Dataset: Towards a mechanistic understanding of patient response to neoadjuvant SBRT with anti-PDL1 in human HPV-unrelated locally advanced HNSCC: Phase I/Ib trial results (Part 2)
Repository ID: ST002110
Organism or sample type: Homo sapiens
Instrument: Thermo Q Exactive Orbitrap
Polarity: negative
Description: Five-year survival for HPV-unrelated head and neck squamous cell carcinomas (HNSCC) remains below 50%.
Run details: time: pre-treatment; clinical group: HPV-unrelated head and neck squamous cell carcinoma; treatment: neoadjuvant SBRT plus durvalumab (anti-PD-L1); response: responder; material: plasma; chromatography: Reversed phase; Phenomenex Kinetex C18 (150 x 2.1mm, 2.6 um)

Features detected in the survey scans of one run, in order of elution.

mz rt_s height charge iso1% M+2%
254.905 45 1.8e4 - - -
322.931 45 1.8e4 - - -
532.946 45 1.7e4 - - -
498.922 45 1.7e4 - - -
416.883 45 1.6e4 - - -
316.984 46 1.1e5 - - -
331.000 46 9.1e4 - - -
346.974 46 7.1e4 - - -
263.012 46 6.5e4 - - -
400.946 46 5.4e4 - - -
382.956 46 3.8e4 - - -
428.977 46 3.6e4 - - -
360.989 46 3.3e4 - - -
444.952 46 3.3e4 - - -
480.933 46 3.3e4 - - -
482.948 46 2.8e4 - - -
548.920 46 2.4e4 - - -
468.933 46 2.4e4 - - -
562.935 46 2.0e4 - - -
450.944 46 2.0e4 - - -
496.907 46 1.9e4 - - -
496.964 46 1.8e4 - - -
616.907 46 1.7e4 - - -
534.905 46 2.6e4 - - -
550.878 46 2.5e4 - - -
464.959 46 1.7e4 - - -
181.009 47 1.5e5 - - -
220.965 47 1.4e5 - - -
302.969 47 1.4e5 - - -
234.981 47 1.3e5 - - -
113.021 47 1.2e5 - - -
248.997 47 1.1e5 - - -
318.943 47 9.9e4 - - -
332.958 47 9.3e4 - - -
288.953 47 9.3e4 - - -
250.955 47 6.6e4 - - -
264.971 47 6.1e4 - - -
386.930 47 4.8e4 - - -
314.969 47 4.5e4 - - -
142.995 47 4.5e4 - - -
348.932 47 4.3e4 - - -
334.917 47 4.1e4 - - -
384.972 47 3.9e4 - - -
398.930 47 3.9e4 - - -
466.917 47 3.6e4 - - -
416.920 47 3.5e4 - - -
370.956 47 3.4e4 - - -
171.001 47 3.1e4 - - -
254.926 47 3.1e4 - - -
414.904 47 2.6e4 - - -
506.873 47 2.6e4 - - -
520.889 47 2.5e4 - - -
482.891 47 2.5e4 - - -
436.928 47 2.5e4 - - -
270.900 47 2.5e4 - - -
536.862 47 2.4e4 - - -
454.917 47 2.3e4 - - -
618.866 47 2.2e4 - - -
412.946 47 2.1e4 - - -
292.940 47 1.9e4 - - -
294.898 47 1.8e4 - - -
602.892 47 1.8e4 - - -
308.914 47 1.7e4 - - -
344.958 47 1.7e4 - - -
504.915 47 1.3e4 - - -
182.031 47 1.1e4 - - -
300.953 47 8.6e4 - - -
316.927 47 8.2e4 - - -
236.939 47 6.3e4 - - -
384.915 47 6.2e4 - - -
304.927 47 6.1e4 - - -
370.899 47 5.9e4 - - -
368.940 47 5.9e4 - - -
182.967 47 5.4e4 - - -
354.925 47 5.3e4 - - -
187.097 47 4.9e4 - - -
246.981 47 4.7e4 - - -
330.943 47 4.3e4 - - -
452.902 47 3.8e4 - - -
196.983 47 3.4e4 - - -
262.955 47 3.2e4 - - -
402.904 47 3.2e4 - - -
468.875 47 3.1e4 - - -
438.886 47 3.0e4 - - -
454.860 47 2.9e4 - - -
320.901 47 2.8e4 - - -
400.888 47 2.8e4 - - -
372.914 47 2.4e4 - - -
424.907 47 2.3e4 - - -
356.940 47 2.2e4 - - -
210.936 47 2.2e4 - - -
360.870 47 1.9e4 - - -
388.888 47 1.8e4 - - -
440.881 47 1.7e4 - - -
522.847 47 1.6e4 - - -
236.922 47 1.4e4 - - -
232.965 48 1.4e5 - - -
302.911 48 1.2e5 - - -
286.937 48 1.1e5 - - -
128.979 48 9.0e4 - - -
